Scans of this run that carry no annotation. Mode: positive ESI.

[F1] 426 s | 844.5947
+++ (above 33% of base peak): 659.631
++ (8-33%): 826.532
+ (below 8%): 562.221; 827.260; 760.064; 564.426; 660.538; 637.714; 506.370; 580.058; 786.679; 834.761; 641.601; 818.045; 524.356; 746.777; 370.370; 748.345; 628.883; 638.914; 646.427; 627.184; 783.271; 763.514; 809.729; 690.036; 652.110

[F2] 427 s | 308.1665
+++ (above 33% of base peak): 238.076; 266.985
++ (8-33%): 247.069; 224.975; 267.935; 290.170; 229.920; 105.032
+ (below 8%): 238.151; 152.105; 168.074; 277.932; 217.051; 239.915; 239.104; 100.036; 106.866; 121.012; 122.094; 193.034; 156.073; 208.169; 223.037; 100.874; 135.942; 166.950; 256.914; 138.875

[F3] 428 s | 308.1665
+++ (above 33% of base peak): 247.015
++ (8-33%): 238.055; 290.163; 188.049
+ (below 8%): 233.190; 266.986; 266.174; 263.088; 291.198; 250.279; 117.049; 248.016; 98.962; 239.115; 278.102; 101.043; 240.227; 279.351; 280.188; 272.241; 262.278; 264.303

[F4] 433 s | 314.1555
+++ (above 33% of base peak): 297.116; 296.086; 225.005
++ (8-33%): 255.035; 253.913; 201.231
+ (below 8%): 229.230; 282.250; 204.827; 268.238; 218.102; 183.161; 221.194; 156.937; 250.156; 269.071; 251.074; 216.155; 193.068; 280.245; 238.157; 197.955; 96.072; 252.952; 72.049; 251.935; 256.994; 243.207; 286.203; 260.132; 283.974; 232.257; 146.992

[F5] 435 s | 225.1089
+++ (above 33% of base peak): 207.085
++ (8-33%): 153.016; 189.119; 81.086; 179.160; 55.080; 209.046; 123.126
+ (below 8%): 183.046; 105.124; 147.122; 208.191; 137.041; 125.144; 165.155; 97.134; 109.139; 135.059; 205.117; 197.147; 193.083; 168.984; 128.939; 160.999; 79.091; 151.187

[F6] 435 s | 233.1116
+++ (above 33% of base peak): 233.111
+ (below 8%): 210.896; 205.098; 215.139; 187.879; 220.891; 163.073; 169.870; 215.021; 215.102; 218.069; 193.019; 162.989; 129.068; 203.014; 145.098; 91.053; 187.145; 121.099; 163.145; 144.061; 149.130; 98.974; 175.110; 177.086; 147.126; 151.109; 209.904; 215.078

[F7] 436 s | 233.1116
+++ (above 33% of base peak): 215.106
++ (8-33%): 173.105; 175.066; 216.055; 191.023; 205.214; 171.199; 197.129; 192.008
+ (below 8%): 163.196; 206.187; 155.158; 177.151; 130.159; 201.053; 187.210; 108.029; 146.998; 159.011; 214.229; 188.148; 197.979

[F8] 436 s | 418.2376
+++ (above 33% of base peak): 201.109
++ (8-33%): 129.053; 111.042; 401.210; 183.099; 329.155
+ (below 8%): 255.155; 101.058; 147.063; 311.144; 113.058; 383.199; 229.137; 207.092; 409.769; 349.860; 338.697; 336.143; 232.777

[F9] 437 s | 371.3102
+++ (above 33% of base peak): 195.033; 111.042; 268.259; 129.053
++ (8-33%): 116.966; 101.058; 138.991; 268.946; 361.958
+ (below 8%): 147.063; 285.005; 196.036; 310.991; 267.063; 244.956; 105.032; 329.001; 184.853; 128.952; 209.027; 339.280; 133.083; 261.892; 302.938; 97.063; 162.193; 189.212

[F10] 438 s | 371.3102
+++ (above 33% of base peak): 259.138
++ (8-33%): 355.052; 241.135; 147.013; 353.211; 268.296; 129.048; 328.988
+ (below 8%): 354.226; 311.044; 111.087; 313.298; 283.259; 294.976; 287.069; 362.250; 285.940; 195.051; 240.244; 271.131; 314.231; 326.894; 265.126; 330.141; 177.091; 269.119; 312.031; 328.080; 249.156; 237.224

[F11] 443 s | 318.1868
+++ (above 33% of base peak): 301.089
++ (8-33%): 113.111; 261.151; 300.174
+ (below 8%): 262.210; 258.073; 282.228; 275.178; 275.971; 181.066; 259.055; 283.147; 246.009; 234.207; 276.870; 199.097; 145.095; 229.977; 244.263; 190.173; 201.170

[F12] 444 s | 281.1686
+++ (above 33% of base peak): 263.131; 253.203
++ (8-33%): 245.221; 182.217; 221.163; 249.139; 235.173; 264.210; 105.063; 223.169
+ (below 8%): 225.219; 237.109; 175.153; 179.170; 207.111; 193.246; 240.011; 183.164; 161.105; 219.202; 206.169; 211.087; 239.203; 191.085; 151.130; 261.195; 165.129; 141.158; 199.106; 227.168; 143.037; 111.105; 250.988; 180.860; 155.077; 246.298

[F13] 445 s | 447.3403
+++ (above 33% of base peak): 289.167; 429.156; 431.134; 141.083; 430.173
++ (8-33%): 390.994; 387.158; 307.134; 415.477; 389.239; 402.817; 309.381; 401.309; 178.942; 331.292; 425.119; 412.214; 420.018; 370.269; 359.296; 335.032; 386.024; 362.208; 347.025; 255.150
+ (below 8%): 303.094; 435.757; 372.970; 390.152; 156.067; 384.178; 142.071; 300.211; 313.346; 383.425; 367.176

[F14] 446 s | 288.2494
+++ (above 33% of base peak): 106.085; 227.197
++ (8-33%): 178.068
+ (below 8%): 270.238; 236.052; 177.065; 288.248; 265.938; 235.047; 97.004; 95.084; 109.100; 152.069

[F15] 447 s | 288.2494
+++ (above 33% of base peak): 106.058; 227.170
++ (8-33%): 270.303; 271.203; 88.052; 178.168
+ (below 8%): 247.210; 225.012; 230.148; 224.227; 199.130; 217.916; 232.110; 152.093; 183.064; 145.005

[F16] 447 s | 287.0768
+++ (above 33% of base peak): 177.065; 287.077
+ (below 8%): 235.048; 97.003; 224.962; 160.974; 111.019; 124.998; 128.952; 222.964

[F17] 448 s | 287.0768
+++ (above 33% of base peak): 176.972; 269.119
++ (8-33%): 259.182; 227.135
+ (below 8%): 251.240; 213.008; 223.047; 199.024; 243.189; 147.030; 241.065; 187.043; 217.096; 229.009; 97.031; 121.131; 255.095; 224.939; 228.225; 244.920; 244.060; 167.021; 231.220; 110.943; 270.311; 233.003; 211.111; 202.826; 181.028; 178.168; 226.079; 242.027

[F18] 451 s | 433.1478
+++ (above 33% of base peak): 433.148; 98.983
++ (8-33%): 210.947; 208.950; 244.994
+ (below 8%): 377.086; 321.024; 226.983; 147.115; 320.914; 322.911; 223.048; 279.111; 212.943; 215.140; 189.161; 172.974; 163.013

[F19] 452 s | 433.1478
+++ (above 33% of base peak): 320.917; 322.883; 377.092
++ (8-33%): 279.050; 319.023
+ (below 8%): 210.887; 226.932; 208.975; 335.248; 245.042; 416.293; 215.109; 223.053; 323.930; 415.283; 321.988; 372.982; 303.097; 391.326; 424.728; 161.118

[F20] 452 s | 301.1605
+++ (above 33% of base peak): 240.228; 284.082; 283.075; 229.920
++ (8-33%): 278.809; 227.922; 239.916; 240.938; 288.804
+ (below 8%): 272.044; 257.058; 191.045; 105.033; 285.081; 298.079; 196.990; 255.200; 239.128; 202.195

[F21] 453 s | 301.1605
+++ (above 33% of base peak): 240.205; 283.151
++ (8-33%): 257.127; 240.995; 173.220; 243.204; 187.010; 213.132; 269.152; 184.057; 259.016; 227.111
+ (below 8%): 257.825; 284.292; 231.240; 237.178; 205.142; 97.002; 254.960; 155.053; 191.127; 147.005; 294.105; 119.079; 291.352; 239.025; 193.051; 245.093; 167.078; 148.916; 153.050; 180.869; 271.162; 184.874; 189.125

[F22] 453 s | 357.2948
+++ (above 33% of base peak): 316.853; 267.963
++ (8-33%): 115.037; 343.076; 326.848
+ (below 8%): 297.133; 315.143; 298.841; 317.856; 227.922; 105.032; 287.002; 133.047; 185.008; 203.019; 268.325; 235.064; 213.269; 268.966; 325.971; 325.237; 172.079; 161.095

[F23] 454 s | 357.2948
+++ (above 33% of base peak): 245.145
++ (8-33%): 114.975; 339.181; 132.999; 340.164; 297.030; 227.180; 341.117
+ (below 8%): 113.094; 311.181; 312.959; 316.130; 329.192; 325.239; 301.233; 237.190; 349.253; 271.731; 297.982; 257.227; 176.061; 322.364; 321.362; 299.130; 181.105; 283.157; 213.119; 316.952; 269.260; 223.219; 330.375; 342.118; 287.138; 315.282; 323.218; 285.218

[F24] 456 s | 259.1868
+++ (above 33% of base peak): 241.094; 147.068; 203.042; 227.184
++ (8-33%): 242.112; 215.055; 128.948; 217.034; 213.172; 227.837; 223.126; 231.232; 217.858
+ (below 8%): 198.205; 171.019; 119.042; 173.197; 177.141; 201.164; 138.106; 161.092; 216.011; 160.048; 153.139; 204.187; 175.149; 191.244; 176.085; 230.128; 219.017; 185.117; 242.774; 182.122; 123.029

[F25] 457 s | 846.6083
+++ (above 33% of base peak): 661.611
++ (8-33%): 564.381; 562.219; 828.566; 759.521; 829.336
+ (below 8%): 659.671; 748.662; 817.259; 751.546; 786.311; 605.613; 803.001; 783.742; 718.583; 811.052; 771.886; 757.111; 561.271; 580.346; 760.190; 788.536; 662.544; 774.620; 603.830; 808.151; 634.185; 706.697; 552.248; 506.403; 641.368; 511.823; 701.378; 485.235; 717.448; 799.339

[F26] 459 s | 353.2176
+++ (above 33% of base peak): 335.196; 162.071
++ (8-33%): 244.217
+ (below 8%): 336.183; 322.291; 325.358; 190.054; 293.052; 321.216; 294.229

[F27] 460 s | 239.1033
+++ (above 33% of base peak): 221.066
++ (8-33%): 105.012; 133.104; 161.084; 179.167; 193.082; 203.170; 183.057
+ (below 8%): 211.130; 175.135; 197.136; 181.141; 163.129; 177.146; 89.117; 207.185; 164.874; 153.047; 97.038; 222.135; 167.171; 119.000; 115.062; 212.096; 135.163; 193.771; 204.146

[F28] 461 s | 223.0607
+++ (above 33% of base peak): 223.060
++ (8-33%): 207.029; 209.008; 105.032
+ (below 8%): 164.955; 145.063; 205.155; 205.097; 163.147; 196.930; 205.119; 117.068; 195.076; 167.104; 121.099; 149.093; 149.130; 196.964; 210.988; 109.099; 177.126; 187.146; 160.027; 165.125

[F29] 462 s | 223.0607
+++ (above 33% of base peak): 207.077; 205.120
++ (8-33%): 177.065
+ (below 8%): 163.066; 207.971; 209.062; 149.124; 105.113; 179.120; 195.242; 186.147; 220.194; 181.964; 181.145; 139.097; 153.111; 167.068; 147.028; 83.080; 145.124; 109.147; 137.105

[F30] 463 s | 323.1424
+++ (above 33% of base peak): 323.141
++ (8-33%): 251.122; 105.032
+ (below 8%): 276.811; 305.129; 291.134; 98.983; 286.807; 91.053; 224.161; 231.077; 245.091; 222.975; 95.085; 219.076; 121.099; 272.106; 203.051; 297.916; 128.953

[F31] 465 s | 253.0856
+++ (above 33% of base peak): 235.117
++ (8-33%): 192.997; 195.064; 211.004; 217.230; 175.078
+ (below 8%): 207.228; 176.984; 221.231; 197.198; 236.094; 209.162; 225.159; 171.192; 109.087; 111.085; 165.105; 168.994; 143.162; 191.121; 125.163; 183.185; 151.172; 133.062; 105.082; 189.084; 198.063; 113.047; 161.123; 141.155; 205.097

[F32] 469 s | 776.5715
+++ (above 33% of base peak): 591.597
++ (8-33%): 758.433; 467.910
+ (below 8%): 759.544; 719.654; 689.322; 313.307; 770.658; 733.917; 465.048; 554.491; 673.168; 518.255; 685.963; 672.105; 494.657; 403.024; 636.160; 466.691; 437.431; 660.191; 730.301; 756.106; 728.710; 623.236; 717.185; 616.518; 498.421; 592.545

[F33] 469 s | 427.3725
+++ (above 33% of base peak): 111.042; 129.053; 101.058
++ (8-33%): 269.207
+ (below 8%): 318.852; 147.063; 136.059; 384.265; 218.052; 375.199; 169.903; 108.087; 268.153; 236.812; 172.190

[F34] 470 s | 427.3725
+++ (above 33% of base peak): 269.155
++ (8-33%): 287.206; 128.975
+ (below 8%): 409.346; 367.146; 410.305; 111.117; 141.115; 369.403; 315.171; 343.105; 341.972; 184.958; 395.284

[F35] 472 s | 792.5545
+++ (above 33% of base peak): 607.665
++ (8-33%): 606.661; 757.504; 775.498; 783.968; 605.701; 740.085; 694.430; 705.576
+ (below 8%): 707.259; 734.490; 493.392; 760.319; 538.287; 604.840; 622.457; 748.182; 721.385; 774.613; 403.392; 749.204; 593.259; 571.132; 417.197; 706.584; 681.009; 585.508; 600.785; 473.408; 788.178; 761.281; 772.440; 527.250; 423.360; 695.134; 171.179

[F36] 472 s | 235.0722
+++ (above 33% of base peak): 235.072; 207.077; 105.032
++ (8-33%): 191.083
+ (below 8%): 193.017; 193.098; 156.997; 217.098; 179.104; 217.191; 128.952; 91.053; 189.878; 157.062; 212.893; 129.068; 132.961; 109.099; 217.154; 175.146; 207.116; 95.085; 179.083

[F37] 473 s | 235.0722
+++ (above 33% of base peak): 193.082; 217.196
++ (8-33%): 105.086
+ (below 8%): 207.118; 175.177; 218.156; 135.091; 189.196; 179.148; 161.150; 165.089; 157.198; 191.162; 167.150; 199.033; 149.111; 203.198; 109.138; 181.158; 147.144

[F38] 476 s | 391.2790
+++ (above 33% of base peak): 279.099; 148.929
++ (8-33%): 113.077; 261.063; 166.974
+ (below 8%): 373.189; 71.056; 260.132; 360.993; 355.317; 374.133; 277.930; 305.834

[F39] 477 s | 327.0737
+++ (above 33% of base peak): 250.983
++ (8-33%): 309.193; 174.925
+ (below 8%): 267.168; 271.177; 105.105; 310.203; 253.152; 205.051; 269.149; 207.111; 300.868; 223.078; 177.113; 284.887; 227.207; 221.204; 239.204; 268.251; 193.184; 160.993; 226.086; 283.177; 245.026; 206.138; 291.264; 181.158

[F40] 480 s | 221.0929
+++ (above 33% of base peak): 203.163
++ (8-33%): 193.180; 151.093; 165.855; 179.898; 174.978; 179.175; 163.097; 204.964
+ (below 8%): 161.096; 117.022; 105.049; 188.927; 204.023; 182.983

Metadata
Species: Homo sapiens
Acquired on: LTQ Orbitrap Velos
This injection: time: 48 h; strain: Calu-3; material: cultured lung cells, lipid extract; treatment: pandemic H1N1 influenza virus (Cal04); extract: MPLEx chloroform/methanol, organic phase (lipids); method: lipidomics LC-MS/MS, positive mode, C18 column, LTQ Orbitrap Velos
Title: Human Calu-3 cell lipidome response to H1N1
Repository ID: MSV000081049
